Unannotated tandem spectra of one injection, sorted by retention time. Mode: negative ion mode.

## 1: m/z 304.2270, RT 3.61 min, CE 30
m/z:53.337, y:21
m/z:59.014, y:54
m/z:63.387, y:19
m/z:65.808, y:19
m/z:113.529, y:19
m/z:125.223, y:22
m/z:304.227, y:100

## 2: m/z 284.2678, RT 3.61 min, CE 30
m/z:59.014, y:13
m/z:98.061, y:10
m/z:135.847, y:12
m/z:146.165, y:15
m/z:284.268, y:100

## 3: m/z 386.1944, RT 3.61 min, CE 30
m/z:51.175, y:17
m/z:59.014, y:33
m/z:61.988, y:100
m/z:73.202, y:16
m/z:77.214, y:14
m/z:131.334, y:15
m/z:358.534, y:16

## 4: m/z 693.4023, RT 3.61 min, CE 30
m/z:100.933, y:7
m/z:219.052, y:37
m/z:257.228, y:19
m/z:301.218, y:100
m/z:391.181, y:27
m/z:432.332, y:6

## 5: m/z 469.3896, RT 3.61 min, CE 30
m/z:59.014, y:46
m/z:61.988, y:16
m/z:87.009, y:32
m/z:145.051, y:17
m/z:270.251, y:31
m/z:272.257, y:19
m/z:338.046, y:17
m/z:351.430, y:16
m/z:394.290, y:17
m/z:469.390, y:100

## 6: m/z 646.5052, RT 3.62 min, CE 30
m/z:203.181, y:4
m/z:257.227, y:22
m/z:301.217, y:100
m/z:302.221, y:6
m/z:629.109, y:2

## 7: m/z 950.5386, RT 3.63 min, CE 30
m/z:115.718, y:31
m/z:152.997, y:39
m/z:230.306, y:27
m/z:301.218, y:100
m/z:303.234, y:76

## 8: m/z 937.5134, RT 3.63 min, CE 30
m/z:203.181, y:4
m/z:257.227, y:19
m/z:301.172, y:2
m/z:301.217, y:100
m/z:301.262, y:2
m/z:302.222, y:6
m/z:937.512, y:14

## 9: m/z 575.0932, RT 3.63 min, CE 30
m/z:61.988, y:22
m/z:252.182, y:10
m/z:284.975, y:100
m/z:301.217, y:23
m/z:353.038, y:56

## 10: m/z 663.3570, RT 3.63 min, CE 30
m/z:184.431, y:16
m/z:257.229, y:23
m/z:301.218, y:100
m/z:384.969, y:17

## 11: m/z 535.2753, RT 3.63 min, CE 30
m/z:128.841, y:100
m/z:242.166, y:98
m/z:314.733, y:97

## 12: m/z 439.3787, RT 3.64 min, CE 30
m/z:59.014, y:48
m/z:61.914, y:15
m/z:301.218, y:32
m/z:381.340, y:16
m/z:382.214, y:16
m/z:395.296, y:37
m/z:429.433, y:12
m/z:439.383, y:100

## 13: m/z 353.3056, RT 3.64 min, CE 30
m/z:57.969, y:100
m/z:153.110, y:90

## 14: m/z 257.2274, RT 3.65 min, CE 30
m/z:57.035, y:51
m/z:63.946, y:48
m/z:83.050, y:54
m/z:83.962, y:46
m/z:86.904, y:48
m/z:87.009, y:55
m/z:138.880, y:51
m/z:153.093, y:100
m/z:213.113, y:75
m/z:218.884, y:51

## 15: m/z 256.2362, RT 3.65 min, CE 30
m/z:82.050, y:3
m/z:256.236, y:100

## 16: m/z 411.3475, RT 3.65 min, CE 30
m/z:59.014, y:13
m/z:80.038, y:4
m/z:360.109, y:5
m/z:393.344, y:9
m/z:411.352, y:100

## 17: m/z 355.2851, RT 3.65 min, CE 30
m/z:59.014, y:100
m/z:61.063, y:39
m/z:107.071, y:40
m/z:142.096, y:53
m/z:223.247, y:36
m/z:297.245, y:43

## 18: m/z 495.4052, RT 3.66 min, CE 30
m/z:61.988, y:17
m/z:70.967, y:18
m/z:269.248, y:30
m/z:270.253, y:51
m/z:420.504, y:18
m/z:475.521, y:16
m/z:495.409, y:100

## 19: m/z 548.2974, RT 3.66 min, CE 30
m/z:186.861, y:8
m/z:196.039, y:13
m/z:260.917, y:8
m/z:269.249, y:100
m/z:270.254, y:9
m/z:455.312, y:7
m/z:466.293, y:53

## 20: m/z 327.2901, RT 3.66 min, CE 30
m/z:57.035, y:8
m/z:59.014, y:24
m/z:67.975, y:7
m/z:75.009, y:10
m/z:213.137, y:6
m/z:309.242, y:15
m/z:327.293, y:100

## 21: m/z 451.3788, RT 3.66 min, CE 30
m/z:59.014, y:46
m/z:61.988, y:40
m/z:174.979, y:36
m/z:291.089, y:40
m/z:407.353, y:100

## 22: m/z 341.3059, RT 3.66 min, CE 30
m/z:59.014, y:100
m/z:87.009, y:89
m/z:114.845, y:49
m/z:222.135, y:55

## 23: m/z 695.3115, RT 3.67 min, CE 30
m/z:78.959, y:1
m/z:205.160, y:1
m/z:285.127, y:1
m/z:427.192, y:1
m/z:447.133, y:1
m/z:653.302, y:3
m/z:695.312, y:100

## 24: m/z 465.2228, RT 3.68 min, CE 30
m/z:59.014, y:23
m/z:99.044, y:6
m/z:129.132, y:7
m/z:147.160, y:7
m/z:196.039, y:9
m/z:269.248, y:100
m/z:301.220, y:15
m/z:383.220, y:10
m/z:405.285, y:8
m/z:448.372, y:6

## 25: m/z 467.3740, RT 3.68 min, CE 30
m/z:59.014, y:6
m/z:121.029, y:4
m/z:196.038, y:11
m/z:197.042, y:4
m/z:214.049, y:3
m/z:269.249, y:39
m/z:270.252, y:100
m/z:271.253, y:3
m/z:449.364, y:4
m/z:467.376, y:33

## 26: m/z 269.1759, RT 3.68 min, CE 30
m/z:88.886, y:53
m/z:269.177, y:100

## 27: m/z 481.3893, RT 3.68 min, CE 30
m/z:59.014, y:98
m/z:61.988, y:80
m/z:87.009, y:56
m/z:270.786, y:66
m/z:301.215, y:100

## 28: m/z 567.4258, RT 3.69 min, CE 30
m/z:239.230, y:28
m/z:269.250, y:95
m/z:284.975, y:100
m/z:306.664, y:28
m/z:392.302, y:26
m/z:494.324, y:65

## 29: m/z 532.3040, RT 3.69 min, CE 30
m/z:59.014, y:100
m/z:92.864, y:44
m/z:211.062, y:56
m/z:307.264, y:69
m/z:431.020, y:52

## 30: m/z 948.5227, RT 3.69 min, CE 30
m/z:111.045, y:19
m/z:152.997, y:26
m/z:168.043, y:18
m/z:257.229, y:27
m/z:301.218, y:100
m/z:526.301, y:16
m/z:659.122, y:19

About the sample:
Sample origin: Caenorhabditis elegans
Acquired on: Thermo Orbitrap ID-X Tribrid
Study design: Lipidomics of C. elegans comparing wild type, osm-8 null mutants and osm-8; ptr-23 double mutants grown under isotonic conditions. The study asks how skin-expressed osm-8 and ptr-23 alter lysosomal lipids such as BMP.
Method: negative mode lipidomics, C18
Time: day 1 adult
Genotype: wild type
Medium: NGM plates with OP50, 51 mM NaCl
Material: whole worms (day 1 adults)
Project: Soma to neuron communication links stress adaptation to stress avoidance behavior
